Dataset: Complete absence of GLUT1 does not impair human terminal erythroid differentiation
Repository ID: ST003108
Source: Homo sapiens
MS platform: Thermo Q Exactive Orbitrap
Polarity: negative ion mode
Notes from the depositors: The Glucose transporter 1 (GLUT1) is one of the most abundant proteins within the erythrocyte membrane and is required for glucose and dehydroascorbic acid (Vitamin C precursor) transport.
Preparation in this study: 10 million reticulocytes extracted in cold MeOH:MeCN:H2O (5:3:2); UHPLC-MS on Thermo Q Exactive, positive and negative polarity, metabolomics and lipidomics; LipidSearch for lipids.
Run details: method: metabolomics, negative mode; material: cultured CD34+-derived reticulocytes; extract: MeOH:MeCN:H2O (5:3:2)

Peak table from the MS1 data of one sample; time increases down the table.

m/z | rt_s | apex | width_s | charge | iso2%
99.924 | 5 | 4.3e3 | 4 | - | -
162.967 | 6 | 7.3e3 | 4 | - | -
118.925 | 6 | 5.9e3 | 4 | - | -
174.946 | 7 | 1.4e3 | 3 | - | -
324.914 | 7 | 1.6e3 | 18 | - | -
210.917 | 8 | 1.8e3 | 19 | - | -
158.892 | 9 | 6.8e3 | 4 | - | -
99.924 | 9 | 5.8e3 | 12 | - | -
118.925 | 9 | 5.5e3 | 5 | - | -
747.136 | 9 | 1.8e3 | 4 | - | -
228.030 | 9 | 1.6e3 | 5 | - | -
127.039 | 10 | 1.8e3 | 21 | - | -
224.032 | 11 | 1.7e3 | 14 | - | -
445.085 | 11 | 1.5e3 | 8 | - | -
300.953 | 11 | 2.1e3 | 8 | - | -
114.933 | 12 | 1.6e4 | 26 | - | -
158.977 | 12 | 1.0e4 | 26 | - | -
152.938 | 12 | 1.8e3 | 7 | - | -
241.217 | 12 | 1.6e3 | 12 | - | -
163.039 | 12 | 1.5e3 | 28 | - | -
141.070 | 12 | 1.5e3 | 14 | - | -
274.863 | 12 | 1.5e3 | 8 | - | -
161.099 | 12 | 1.4e3 | 14 | - | -
216.012 | 12 | 4.4e3 | 20 | - | -
131.033 | 12 | 1.5e3 | 8 | - | -
127.000 | 13 | 2.8e4 | 20 | - | -
115.919 | 13 | 1.3e4 | 25 | - | -
131.070 | 13 | 6.2e3 | 27 | - | -
159.101 | 13 | 3.6e3 | 8 | - | -
157.011 | 13 | 2.5e3 | 10 | - | -
178.858 | 13 | 1.7e3 | 10 | - | -
196.909 | 13 | 1.6e3 | 6 | - | -
351.202 | 13 | 1.4e3 | 7 | - | -
250.144 | 13 | 1.4e3 | 11 | - | -
230.045 | 13 | 1.4e3 | 4 | - | -
152.885 | 13 | 3.8e3 | 7 | - | -
227.165 | 13 | 1.5e3 | 5 | - | -
176.883 | 13 | 1.5e3 | 13 | - | -
200.888 | 13 | 1.4e3 | 26 | - | -
261.025 | 13 | 1.4e3 | 14 | - | -
118.898 | 14 | 5.3e3 | 8 | - | -
180.858 | 14 | 2.9e3 | 7 | - | -
184.915 | 14 | 2.6e3 | 15 | - | -
120.895 | 14 | 2.4e3 | 7 | - | -
96.007 | 14 | 1.5e3 | 12 | - | -
84.989 | 14 | 2.1e4 | 7 | - | -
150.888 | 14 | 1.7e4 | 6 | - | -
134.972 | 14 | 5.4e3 | 6 | - | -
118.925 | 14 | 5.1e3 | 11 | - | -
99.007 | 14 | 2.6e3 | 13 | - | -
151.888 | 14 | 2.2e3 | 6 | - | -
747.136 | 14 | 1.7e3 | 9 | - | -
684.173 | 14 | 1.7e3 | 8 | - | -
159.978 | 14 | 1.6e3 | 8 | - | -
264.856 | 14 | 1.5e3 | 4 | - | -
463.113 | 15 | 2.0e3 | 17 | - | -
118.941 | 16 | 1.7e3 | 6 | - | -
129.091 | 18 | 2.3e4 | 18 | - | -
159.101 | 18 | 4.7e3 | 6 | - | -
171.065 | 18 | 2.3e3 | 8 | - | -
173.994 | 18 | 1.8e3 | 10 | - | -
217.853 | 18 | 1.5e3 | 4 | - | -
84.989 | 18 | 2.2e4 | 2 | - | -
134.972 | 18 | 5.8e3 | 9 | - | -
134.023 | 18 | 1.5e3 | 14 | - | -
656.160 | 19 | 1.9e3 | 22 | - | -
138.889 | 19 | 1.7e3 | 10 | - | -
202.986 | 19 | 1.7e3 | 14 | - | -
256.902 | 19 | 1.5e3 | 5 | - | -
164.963 | 19 | 1.4e3 | 12 | - | -
162.967 | 20 | 8.4e3 | 17 | - | -
231.021 | 20 | 1.8e3 | 9 | - | -
213.055 | 20 | 1.7e3 | 16 | - | -
731.176 | 20 | 1.6e3 | 12 | - | -
641.126 | 20 | 1.6e3 | 20 | - | -
151.050 | 20 | 1.5e3 | 10 | - | -
160.938 | 20 | 1.4e3 | 8 | - | -
152.977 | 20 | 6.0e3 | 24 | - | -
152.885 | 20 | 4.5e3 | 4 | - | -
151.888 | 21 | 1.7e3 | 11 | - | -
161.034 | 21 | 1.6e3 | 6 | - | -
156.954 | 21 | 1.6e3 | 7 | - | -
165.018 | 21 | 1.4e3 | 6 | - | -
99.924 | 21 | 4.5e3 | 8 | - | -
131.034 | 21 | 1.8e3 | 6 | - | -
238.884 | 21 | 1.4e3 | 13 | - | -
125.059 | 22 | 1.7e3 | 3 | - | -
95.023 | 23 | 4.4e3 | 29 | - | -
132.922 | 23 | 2.8e3 | 5 | - | -
119.945 | 23 | 4.3e3 | 7 | - | -
140.984 | 23 | 1.7e3 | 5 | - | -
175.888 | 24 | 1.9e3 | 12 | - | -
124.039 | 24 | 1.7e3 | 8 | - | -
684.172 | 24 | 1.7e3 | 12 | - | -
173.956 | 24 | 1.5e3 | 13 | - | -
314.969 | 25 | 1.6e3 | 3 | - | -
671.099 | 26 | 1.7e3 | 5 | - | -
112.002 | 26 | 1.4e3 | 6 | - | -
96.976 | 26 | 1.4e3 | 8 | - | -
84.989 | 27 | 1.7e4 | 3 | - | -
116.070 | 27 | 1.6e3 | 8 | - | -
90.008 | 27 | 1.5e3 | 8 | - | -
236.861 | 28 | 1.5e3 | 14 | - | -
118.925 | 29 | 4.4e3 | 5 | - | -
160.975 | 29 | 2.4e3 | 10 | - | -
277.181 | 29 | 1.5e3 | 4 | - | -
150.888 | 29 | 2.0e4 | 2 | - | -
84.989 | 29 | 1.6e4 | 3 | - | -
156.894 | 29 | 1.3e4 | 7 | - | -
96.968 | 29 | 1.0e4 | 3 | - | -
162.967 | 29 | 8.4e3 | 4 | - | -
152.885 | 29 | 6.9e3 | 2 | - | -
158.892 | 29 | 6.9e3 | 8 | - | -
314.078 | 29 | 5.3e3 | 22 | - | -
188.971 | 29 | 4.3e3 | 4 | - | -
132.922 | 29 | 2.9e3 | 6 | - | -
177.859 | 29 | 2.5e3 | 2 | - | -
145.031 | 29 | 2.2e3 | 9 | - | -
87.018 | 29 | 1.8e3 | 14 | - | -
508.121 | 29 | 1.7e3 | 13 | - | -
167.019 | 29 | 1.7e3 | 7 | - | -
387.097 | 29 | 1.4e3 | 6 | - | -
174.955 | 30 | 4.9e3 | 6 | - | -
171.065 | 30 | 1.6e3 | 3 | - | -
663.114 | 30 | 4.3e4 | 2 | 1 | -
364.026 | 30 | 4.0e4 | 2 | - | -
308.915 | 30 | 2.9e4 | 2 | - | -
129.091 | 30 | 2.7e4 | 7 | - | -
629.985 | 30 | 2.4e4 | 2 | - | -
216.853 | 30 | 1.8e4 | 2 | - | -
358.018 | 30 | 9.5e3 | 2 | - | -
91.020 | 30 | 8.8e3 | 12 | - | -
574.875 | 30 | 7.8e3 | 3 | - | -
80.915 | 30 | 6.0e3 | 3 | - | -
98.023 | 30 | 6.0e3 | 8 | - | -
78.917 | 30 | 4.8e3 | 3 | - | -
376.903 | 30 | 3.0e3 | 2 | - | -
683.172 | 30 | 2.6e3 | 4 | - | -
110.023 | 31 | 4.3e4 | 4 | - | -
322.066 | 31 | 3.3e4 | 6 | - | -
284.041 | 31 | 2.0e4 | 6 | - | -
601.009 | 31 | 1.3e4 | 3 | - | -
444.069 | 31 | 1.3e4 | 2 | - | -
326.060 | 31 | 1.3e4 | 2 | - | -
115.039 | 31 | 1.3e4 | 7 | - | -
128.526 | 31 | 1.2e4 | 4 | - | -
592.019 | 31 | 1.1e4 | 2 | - | -
324.918 | 31 | 9.7e3 | 2 | - | -
641.131 | 31 | 9.6e3 | 2 | - | -
113.023 | 31 | 8.8e3 | 4 | - | -
302.907 | 31 | 6.7e3 | 3 | - | -
90.026 | 31 | 5.1e3 | 5 | - | -
122.023 | 31 | 4.8e3 | 4 | - | -
86.023 | 31 | 3.3e3 | 3 | - | -
85.003 | 31 | 1.8e3 | 3 | - | -
552.893 | 31 | 4.0e4 | 3 | - | -
346.866 | 31 | 2.6e4 | 3 | - | -
488.044 | 31 | 1.9e4 | 3 | - | -
570.037 | 31 | 1.5e4 | 2 | - | -
78.956 | 31 | 1.4e4 | 3 | - | -
688.046 | 31 | 1.3e4 | 3 | 1 | -
682.039 | 31 | 1.2e4 | 2 | - | -
849.039 | 31 | 8.3e3 | 2 | - | -
827.057 | 31 | 7.3e3 | 3 | - | -
311.049 | 31 | 6.7e3 | 3 | - | -
867.966 | 31 | 6.0e3 | 2 | - | -
710.029 | 31 | 5.4e3 | 2 | - | -
438.913 | 31 | 4.9e3 | 3 | - | -
771.947 | 32 | 5.9e4 | 3 | 1 | -
604.947 | 32 | 5.4e4 | 3 | 1 | -
660.058 | 32 | 2.4e4 | 3 | 1 | -
438.082 | 32 | 2.1e4 | 3 | - | -
380.015 | 32 | 1.7e4 | 4 | - | -
266.900 | 32 | 1.6e4 | 3 | - | -
626.929 | 32 | 1.5e4 | 4 | - | -
793.929 | 32 | 1.2e4 | 3 | - | -
596.085 | 32 | 7.5e3 | 2 | - | -
528.973 | 32 | 7.0e3 | 3 | - | -
490.072 | 32 | 5.2e3 | 2 | - | -
528.036 | 32 | 5.0e3 | 2 | - | -
362.084 | 32 | 4.6e3 | 2 | - | -
665.005 | 32 | 4.4e3 | 2 | - | -
100.932 | 32 | 4.4e3 | 2 | - | -
289.009 | 32 | 4.3e3 | 2 | - | -
506.054 | 32 | 6.1e4 | 3 | 1 | -
742.068 | 32 | 6.1e4 | 5 | - | -
246.941 | 32 | 5.8e4 | 5 | - | -
402.045 | 32 | 4.7e4 | 3 | - | -
216.051 | 32 | 4.6e4 | 5 | 1 | -
338.066 | 32 | 4.5e4 | 4 | 1 | -
284.910 | 32 | 4.4e4 | 3 | 1 | -
482.961 | 32 | 3.9e4 | 5 | - | -
372.984 | 32 | 3.3e4 | 3 | - | -
384.901 | 32 | 3.3e4 | 2 | - | -
877.103 | 32 | 3.1e4 | 3 | 1 | 20
540.976 | 32 | 2.8e4 | 3 | - | -
159.526 | 32 | 2.6e4 | 4 | - | -
628.055 | 32 | 2.5e4 | 2 | - | -
387.035 | 32 | 2.3e4 | 3 | - | -
633.126 | 32 | 2.2e4 | 3 | 1 | -
206.967 | 32 | 2.0e4 | 3 | - | -
594.004 | 32 | 2.0e4 | 5 | 1 | -
368.999 | 32 | 2.0e4 | 5 | - | -
172.060 | 32 | 1.9e4 | 4 | - | -
620.019 | 32 | 1.9e4 | 5 | - | -
290.967 | 32 | 1.9e4 | 5 | - | -
561.907 | 32 | 1.6e4 | 2 | - | -
184.954 | 32 | 1.5e4 | 3 | - | -
472.926 | 32 | 1.1e4 | 3 | - | -
440.011 | 32 | 1.1e4 | 2 | - | -
396.993 | 32 | 9.6e3 | 4 | - | -
458.937 | 32 | 9.4e3 | 2 | - | -
175.024 | 32 | 8.3e3 | 3 | - | -
573.963 | 32 | 8.1e3 | 2 | - | -
210.539 | 32 | 7.7e3 | 3 | - | -
845.983 | 32 | 7.5e3 | 2 | - | -
797.136 | 32 | 6.4e3 | 2 | - | -
296.999 | 32 | 6.1e3 | 4 | - | -
322.003 | 32 | 5.9e3 | 3 | - | -
448.004 | 32 | 5.3e3 | 2 | - | -
346.055 | 32 | 4.9e3 | 2 | - | -
294.993 | 32 | 4.8e3 | 2 | - | -
320.871 | 32 | 4.3e3 | 2 | - | -
433.120 | 32 | 3.9e3 | 2 | - | -
166.043 | 32 | 3.9e3 | 5 | - | -
118.941 | 32 | 3.8e3 | 2 | - | -
290.944 | 32 | 3.4e3 | 2 | - | -
188.956 | 32 | 3.1e3 | 2 | - | -
709.114 | 32 | 4.3e4 | 3 | - | -
436.955 | 32 | 3.3e4 | 2 | - | -
226.995 | 32 | 2.6e4 | 5 | - | -
340.993 | 32 | 2.6e4 | 4 | - | -
872.033 | 32 | 1.9e4 | 2 | - | -
580.091 | 32 | 1.8e4 | 2 | - | -
268.916 | 32 | 1.8e4 | 2 | - | -
196.884 | 32 | 1.5e4 | 2 | - | -
432.933 | 32 | 1.4e4 | 3 | - | -
408.108 | 32 | 1.3e4 | 3 | - | -
355.064 | 32 | 1.2e4 | 3 | - | -
520.054 | 32 | 1.2e4 | 2 | - | -
615.013 | 32 | 1.2e4 | 3 | - | -
603.956 | 32 | 1.1e4 | 2 | - | -
292.944 | 32 | 9.5e3 | 2 | - | -
583.016 | 32 | 9.1e3 | 2 | - | -
523.988 | 32 | 9.1e3 | 2 | - | -
831.006 | 32 | 9.0e3 | 2 | - | -
563.903 | 32 | 8.4e3 | 3 | - | -
248.934 | 32 | 6.9e3 | 2 | - | -
282.020 | 32 | 6.8e3 | 3 | - | -
711.109 | 32 | 6.6e3 | 2 | - | -
116.948 | 32 | 5.8e3 | 2 | - | -
310.969 | 32 | 5.4e3 | 2 | - | -
254.991 | 32 | 4.8e3 | 2 | - | -
173.117 | 32 | 4.5e3 | 6 | - | -
691.981 | 33 | 2.3e4 | 3 | - | -
210.028 | 33 | 2.0e4 | 4 | - | -
229.046 | 33 | 1.8e4 | 4 | - | -
536.068 | 33 | 1.2e4 | 3 | - | -
284.948 | 33 | 1.0e4 | 3 | - | -
773.197 | 33 | 9.8e3 | 3 | - | -
237.091 | 33 | 9.7e3 | 2 | - | -
182.996 | 33 | 9.2e3 | 3 | - | -
334.089 | 33 | 3.6e3 | 2 | - | -
524.981 | 33 | 6.0e4 | 3 | - | -
434.949 | 33 | 4.9e4 | 3 | - | -
370.978 | 33 | 2.4e4 | 4 | - | -
743.071 | 33 | 1.9e4 | 4 | 1 | -
196.922 | 33 | 9.9e3 | 3 | - | -
317.057 | 34 | 5.9e4 | 4 | - | -
384.911 | 34 | 5.2e4 | 3 | - | -
388.944 | 34 | 5.1e4 | 5 | - | -
326.979 | 34 | 3.5e4 | 3 | - | -
168.980 | 34 | 3.1e4 | 2 | - | -
445.015 | 34 | 3.1e4 | 3 | - | -
344.917 | 34 | 2.5e4 | 4 | - | -
247.057 | 34 | 2.5e4 | 3 | - | -
377.012 | 34 | 2.4e4 | 3 | - | -
137.890 | 34 | 2.4e4 | 3 | - | -
149.008 | 34 | 2.3e4 | 2 | - | -
236.023 | 34 | 1.9e4 | 4 | - | -
306.066 | 34 | 1.8e4 | 3 | - | -
599.018 | 34 | 1.7e4 | 3 | - | -
704.051 | 34 | 1.5e4 | 2 | - | -
420.024 | 34 | 1.5e4 | 1 | - | -
556.924 | 34 | 1.2e4 | 1 | - | -
152.985 | 34 | 1.1e4 | 2 | - | -
286.068 | 34 | 5.4e4 | 5 | - | -
436.966 | 34 | 4.8e4 | 2 | - | -
399.046 | 34 | 4.8e4 | 4 | 1 | -
112.936 | 34 | 3.1e4 | 3 | - | -
318.094 | 34 | 2.9e4 | 4 | - | -
840.045 | 34 | 2.2e4 | 2 | - | -
341.004 | 34 | 2.2e4 | 2 | - | -
447.031 | 34 | 1.9e4 | 2 | - | -
243.062 | 34 | 1.3e4 | 4 | - | -
343.091 | 35 | 4.7e4 | 2 | - | -
425.080 | 35 | 4.6e4 | 2 | - | -
282.962 | 35 | 4.6e4 | 2 | - | -
429.020 | 35 | 3.9e4 | 2 | - | -
130.997 | 35 | 3.2e4 | 2 | - | -
103.038 | 35 | 3.1e4 | 2 | - | -
519.052 | 35 | 3.1e4 | 2 | - | -
101.023 | 35 | 3.1e4 | 3 | - | -
260.088 | 35 | 2.8e4 | 2 | - | -
521.982 | 35 | 2.7e4 | 3 | - | -
177.859 | 35 | 2.6e4 | 2 | - | -
234.061 | 35 | 2.4e4 | 2 | - | -
460.179 | 35 | 2.4e4 | 2 | - | -
510.858 | 35 | 2.3e4 | 2 | - | -
88.011 | 35 | 2.1e4 | 2 | - | -
359.004 | 35 | 1.8e4 | 3 | - | -
201.051 | 35 | 1.3e4 | 2 | - | -
305.045 | 35 | 1.3e4 | 2 | - | -
88.986 | 35 | 1.2e4 | 2 | - | -
303.094 | 35 | 4.1e4 | 2 | - | -
326.988 | 35 | 4.0e4 | 2 | - | -
387.117 | 35 | 3.9e4 | 2 | - | -
354.984 | 35 | 3.7e4 | 3 | - | -
274.104 | 35 | 2.6e4 | 2 | - | -
458.948 | 35 | 2.3e4 | 2 | - | -
284.978 | 35 | 2.2e4 | 2 | - | -
124.990 | 35 | 1.9e4 | 1 | - | -
67.017 | 35 | 1.6e4 | 2 | - | -
314.896 | 35 | 1.6e4 | 2 | - | -
366.960 | 35 | 1.6e4 | 1 | - | -
442.017 | 35 | 1.5e4 | 3 | - | -
174.860 | 35 | 1.4e4 | 2 | - | -
144.969 | 35 | 1.3e4 | 2 | - | -
138.979 | 35 | 1.2e4 | 3 | - | -
333.059 | 35 | 5.1e4 | 2 | - | -
523.076 | 35 | 4.7e4 | 1 | - | -
195.975 | 35 | 4.6e4 | 1 | - | -
276.083 | 35 | 2.1e4 | 2 | - | -
450.118 | 35 | 1.4e4 | 2 | - | -
296.894 | 35 | 1.2e4 | 2 | - | -
563.934 | 35 | 1.1e4 | 2 | - | -
326.065 | 36 | 6.1e4 | 2 | - | -
140.974 | 36 | 5.8e4 | 1 | - | -
308.098 | 36 | 5.3e4 | 2 | - | -
70.944 | 36 | 5.2e4 | 2 | - | -
80.962 | 36 | 4.6e4 | 2 | - | -
87.971 | 36 | 3.4e4 | 1 | - | -
114.018 | 36 | 3.2e4 | 2 | - | -
497.092 | 36 | 4.5e4 | 3 | - | -
448.004 | 36 | 4.4e4 | 2 | - | -
719.148 | 36 | 3.2e4 | 2 | - | -
75.007 | 36 | 2.9e4 | 2 | - | -
121.028 | 37 | 6.1e4 | 3 | - | -
252.840 | 37 | 4.9e4 | 1 | - | -
272.089 | 37 | 4.2e4 | 3 | - | -
214.048 | 37 | 3.8e4 | 2 | - | -
340.934 | 37 | 6.0e4 | 1 | - | -
342.892 | 37 | 5.8e4 | 1 | - | -
246.874 | 37 | 5.6e4 | 2 | - | -
200.972 | 37 | 5.6e4 | 2 | - | -
314.861 | 37 | 5.4e4 | 3 | - | -
193.064 | 37 | 5.3e4 | 1 | - | -
378.893 | 37 | 5.2e4 | 2 | - | -
178.005 | 37 | 4.8e4 | 1 | - | -
129.091 | 37 | 4.6e4 | 3 | - | -
554.884 | 37 | 4.5e4 | 1 | - | -
354.849 | 37 | 4.0e4 | 1 | - | -
255.233 | 37 | 3.8e4 | 2 | - | -
380.890 | 37 | 3.6e4 | 1 | - | -
408.921 | 37 | 2.8e4 | 1 | - | -
162.018 | 37 | 2.7e4 | 4 | - | -
523.056 | 38 | 5.1e4 | 2 | - | -
461.014 | 38 | 5.1e4 | 1 | - | -
571.107 | 38 | 4.8e4 | 3 | - | -
350.963 | 38 | 4.8e4 | 2 | - | -
322.931 | 38 | 4.7e4 | 4 | - | -
509.040 | 38 | 4.6e4 | 2 | - | -
403.056 | 38 | 4.5e4 | 2 | - | -
172.022 | 38 | 4.0e4 | 2 | - | -
483.100 | 38 | 4.0e4 | 1 | - | -
259.073 | 38 | 3.7e4 | 2 | - | -
430.969 | 38 | 3.1e4 | 3 | - | -
416.953 | 38 | 4.6e4 | 3 | - | -
387.026 | 38 | 4.4e4 | 5 | - | -
364.117 | 38 | 4.4e4 | 2 | - | -
471.043 | 38 | 3.9e4 | 2 | - | -
115.039 | 38 | 2.6e4 | 2 | - | -
418.911 | 38 | 2.5e4 | 5 | - | -
525.015 | 38 | 2.4e4 | 3 | - | -
402.937 | 38 | 4.7e4 | 4 | - | -
182.042 | 38 | 4.5e4 | 2 | - | -
539.030 | 38 | 2.4e4 | 1 | - | -
470.987 | 38 | 2.1e4 | 6 | - | -
270.918 | 38 | 2.0e4 | 4 | - | -
528.946 | 38 | 1.6e4 | 2 | - | -
220.082 | 39 | 5.8e4 | 2 | - | -
258.056 | 39 | 4.6e4 | 2 | - | -
306.981 | 39 | 4.8e4 | 7 | - | -
388.984 | 39 | 4.4e4 | 6 | - | -
514.930 | 39 | 2.1e4 | 3 | - | -
222.049 | 39 | 2.0e4 | 3 | - | -
582.918 | 39 | 1.5e4 | 4 | - | -
404.934 | 39 | 1.3e4 | 3 | - | -
469.029 | 39 | 1.3e4 | 4 | - | -
516.888 | 39 | 1.0e4 | 5 | - | -
